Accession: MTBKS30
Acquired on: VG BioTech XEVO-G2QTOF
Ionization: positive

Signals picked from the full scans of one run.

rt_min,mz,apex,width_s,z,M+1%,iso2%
5.13,675.339,1.6e2,1,-,-,-
5.13,169.089,1.3e2,1,-,-,-
5.13,211.128,1.3e2,2,-,-,-
5.13,110.520,1.2e2,2,-,-,-
5.13,224.163,1.8e2,2,-,-,-
5.13,163.060,1.2e2,2,-,-,-
5.13,186.980,1.1e2,2,-,-,-
5.14,184.983,2.0e2,1,-,-,-
5.14,345.297,1.4e2,2,-,-,-
5.14,459.313,1.2e2,3,-,-,-
5.14,191.141,1.6e2,2,-,-,-
5.14,181.124,1.2e2,3,-,-,-
5.14,169.082,2.2e2,2,-,-,-
5.14,153.125,1.9e2,3,-,-,-
5.14,171.146,1.8e2,2,-,-,-
5.14,549.214,1.2e2,1,-,-,-
5.15,423.293,1.2e2,1,-,-,-
5.15,111.520,1.2e2,1,-,-,-
5.15,525.363,2.4e2,2,-,-,-
5.15,155.106,2.3e2,4,-,-,-
5.15,441.297,2.0e2,3,-,-,-
5.15,171.991,1.8e2,1,-,-,-
5.15,314.133,1.4e2,3,-,-,-
5.16,239.173,1.4e2,1,-,-,-
5.16,188.955,1.3e2,2,-,-,-
5.16,251.164,1.1e2,1,-,-,-
5.16,159.962,1.1e2,1,-,-,-
5.16,225.146,2.6e2,1,-,-,-
5.16,158.006,1.8e2,2,-,-,-
5.16,182.963,1.5e2,1,-,-,-
5.17,199.987,2.0e2,1,-,-,-
5.17,157.122,2.0e2,2,-,-,-
5.17,149.931,1.2e2,2,-,-,-
5.17,453.263,2.0e2,2,-,-,-
5.17,156.987,1.2e2,2,-,-,-
5.17,509.179,1.8e2,5,-,-,-
5.17,158.002,2.5e2,2,-,-,-
5.17,153.128,1.8e2,1,-,-,-
5.17,607.143,1.4e2,2,-,-,-
5.18,365.138,2.8e2,2,1,35,-
5.18,130.053,1.4e2,2,-,-,-
5.18,130.968,3.6e2,1,-,-,-
5.18,171.993,2.2e2,1,-,-,-
5.18,569.243,1.7e2,1,-,-,-
5.19,182.986,2.0e2,7,-,-,-
5.19,184.983,2.2e2,9,-,-,-
5.19,111.524,1.2e2,1,-,-,-
5.19,211.134,1.2e2,2,-,-,-
5.20,147.933,1.9e2,1,-,-,-
5.20,573.272,1.6e2,2,-,-,-
5.20,90.505,1.3e2,1,-,-,-
5.20,739.288,1.3e2,4,-,-,-
5.20,551.243,1.1e2,4,-,-,-
5.20,199.987,1.4e2,3,-,-,-
5.20,142.121,1.2e2,2,-,-,-
5.20,325.112,3.6e2,5,-,-,-
5.20,487.162,1.8e2,1,-,-,-
5.20,155.103,1.7e2,1,-,-,-
5.20,171.996,1.6e2,5,-,-,-
5.20,139.113,1.2e2,2,-,-,-
5.20,573.257,1.2e2,2,-,-,-
5.20,535.235,2.8e2,2,-,-,-
5.20,649.220,1.8e2,1,-,-,-
5.20,1421.624,1.6e2,1,-,-,-
5.20,1422.665,1.5e2,1,-,-,-
5.20,153.131,1.3e2,1,-,-,-
5.21,225.152,2.1e2,7,-,-,-
5.21,442.263,2.1e2,3,-,-,-
5.21,171.990,1.3e2,15,-,-,-
5.22,277.629,1.4e2,6,-,-,-
5.25,585.237,2.9e2,3,-,-,-
5.25,646.247,1.2e2,7,-,-,-
5.25,278.134,1.2e2,4,-,-,-
5.26,301.172,2.2e2,7,-,-,-
5.26,286.635,1.3e2,5,-,-,-
5.28,123.080,3.5e2,7,-,-,-
5.28,361.657,3.0e2,8,2,71,-
5.28,130.048,1.4e2,7,-,-,-
5.30,356.668,2.6e2,4,-,-,-
5.30,153.090,1.9e2,7,-,-,-
5.31,406.626,1.7e2,5,-,-,-
5.31,433.239,1.5e2,7,-,-,-
5.32,520.296,2.9e2,2,-,-,-
5.32,154.988,1.5e2,8,-,-,-
5.33,155.106,2.5e2,9,-,-,-
5.33,720.317,1.4e2,5,-,-,-
5.34,186.951,1.2e2,6,-,-,-
5.34,719.301,1.2e2,6,-,-,-
5.38,565.209,2.6e2,4,-,-,-
5.38,123.116,1.8e2,6,-,-,-
5.38,585.228,1.8e2,7,1,54,-
5.39,123.080,3.4e2,4,-,-,-
5.39,547.199,1.9e2,4,-,-,-
5.39,485.248,1.8e2,9,-,-,-
5.40,471.278,1.6e2,6,-,-,-
5.41,784.387,3.4e2,3,-,-,-
5.41,708.356,2.5e2,2,-,-,-
5.41,415.314,1.7e2,3,-,-,-
5.41,559.282,1.7e2,4,-,-,-
5.42,576.310,2.4e2,2,-,-,-
5.42,569.239,1.8e2,4,1,58,-
5.42,559.304,1.8e2,2,-,-,-
5.42,611.314,1.6e2,3,-,-,-
5.42,422.187,1.4e2,3,-,-,-
5.42,424.304,1.3e2,4,-,-,-
5.43,592.282,2.0e2,2,-,-,-
5.43,186.959,1.4e2,3,-,-,-
5.43,147.931,1.3e2,6,-,-,-
5.43,768.366,2.0e2,3,-,-,-
5.43,485.264,1.9e2,3,-,-,-
5.44,610.308,2.9e2,2,-,-,-
5.44,776.326,1.2e2,2,-,-,-
5.44,130.010,1.2e2,1,-,-,-
5.44,805.352,3.1e2,2,-,-,-
5.44,738.349,2.3e2,2,-,-,-
5.44,184.986,2.2e2,7,-,-,-
5.44,708.383,1.2e2,2,-,-,-
5.45,112.018,2.6e2,10,-,-,-
5.45,608.258,1.7e2,2,-,-,-
5.45,794.360,2.9e2,2,-,-,-
5.45,608.267,2.4e2,1,-,-,-
5.45,424.290,1.8e2,4,-,-,-
5.45,405.287,1.6e2,2,-,-,-
5.45,171.994,1.5e2,2,-,-,-
5.45,405.275,2.1e2,3,-,-,-
5.45,422.204,1.7e2,4,-,-,-
5.46,576.301,1.6e2,1,-,-,-
5.46,89.506,1.5e2,1,-,-,-
5.46,486.262,1.4e2,1,-,-,-
5.46,797.355,2.0e2,1,-,-,-
5.46,737.308,1.6e2,2,-,-,-
5.46,778.362,1.6e2,3,-,-,-
5.46,190.958,1.5e2,2,-,-,-
5.46,149.929,1.4e2,1,-,-,-
5.46,142.121,1.1e2,2,-,-,-
5.46,533.211,1.7e2,1,-,-,-
5.46,154.987,1.4e2,1,-,-,-
5.46,737.357,1.4e2,2,-,-,-
5.46,285.185,1.3e2,1,-,-,-
5.47,171.990,2.0e2,5,-,-,-
5.47,90.507,1.5e2,1,-,-,-
5.47,795.344,1.2e2,2,-,-,-
5.47,610.290,1.2e2,2,-,-,-
5.47,405.279,1.2e2,1,-,-,-
5.47,223.986,1.2e2,1,-,-,-
5.47,110.022,3.0e2,4,-,-,-
5.47,128.950,2.0e2,5,-,-,-
5.47,155.105,1.7e2,4,-,-,-
5.47,195.138,1.5e2,6,-,-,-
5.47,308.095,1.3e2,2,-,-,-
5.47,424.296,1.2e2,3,-,-,-
5.48,594.301,3.1e2,2,-,-,-
5.48,784.405,2.9e2,2,-,-,-
5.48,130.967,2.0e2,4,-,-,-
5.48,111.521,1.7e2,2,-,-,-
5.48,225.153,1.5e2,2,-,-,-
5.48,267.172,1.4e2,2,-,-,-
5.49,365.145,3.6e2,2,-,-,-
5.49,239.182,1.5e2,2,-,-,-
5.49,454.257,3.2e2,4,-,-,-
5.49,471.279,1.6e2,3,-,-,-
5.49,794.375,1.4e2,2,-,-,-
5.49,576.286,1.1e2,5,-,-,-
5.50,311.202,2.8e2,5,-,-,-
5.50,548.206,2.1e2,6,-,-,-
5.50,436.252,1.7e2,7,-,-,-
5.50,125.093,1.3e2,3,-,-,-
5.50,190.953,1.2e2,3,-,-,-
5.51,283.201,3.2e2,3,1,26,-
5.51,410.166,1.9e2,1,-,-,-
5.51,239.173,1.8e2,5,-,-,-
5.51,199.984,1.2e2,5,-,-,-
5.51,169.124,1.1e2,2,-,-,-
5.51,499.304,1.1e2,4,-,-,-
5.54,451.248,3.3e2,3,-,-,-
5.54,778.355,2.2e2,3,-,-,-
5.56,431.224,3.6e2,5,-,-,-
5.57,1122.470,3.4e2,5,-,-,-
5.57,317.171,2.8e2,5,-,-,-
5.57,432.225,1.9e2,5,-,-,-
5.57,525.268,1.8e2,7,-,-,-
5.57,505.279,1.8e2,6,-,-,-
5.57,680.212,1.7e2,6,-,-,-
5.57,1184.437,1.6e2,5,-,-,-
5.57,107.084,1.1e2,6,-,-,-
5.59,299.163,3.2e2,7,-,-,-
5.59,151.075,2.5e2,7,-,-,-
5.59,529.191,1.5e2,8,-,-,-
5.59,109.066,1.4e2,3,-,-,-
5.60,640.180,1.7e2,6,-,-,-
5.60,619.260,1.6e2,5,-,-,-
5.62,639.202,3.4e2,8,-,-,-
5.62,224.170,1.3e2,5,-,-,-
5.67,721.356,3.4e2,4,-,-,-
5.67,567.232,2.8e2,2,-,-,-
5.67,483.316,2.2e2,3,-,-,-
5.67,139.985,1.9e2,3,-,-,-
5.67,594.246,1.8e2,3,-,-,-
5.67,467.253,1.5e2,3,-,-,-
5.67,171.991,1.3e2,5,-,-,-
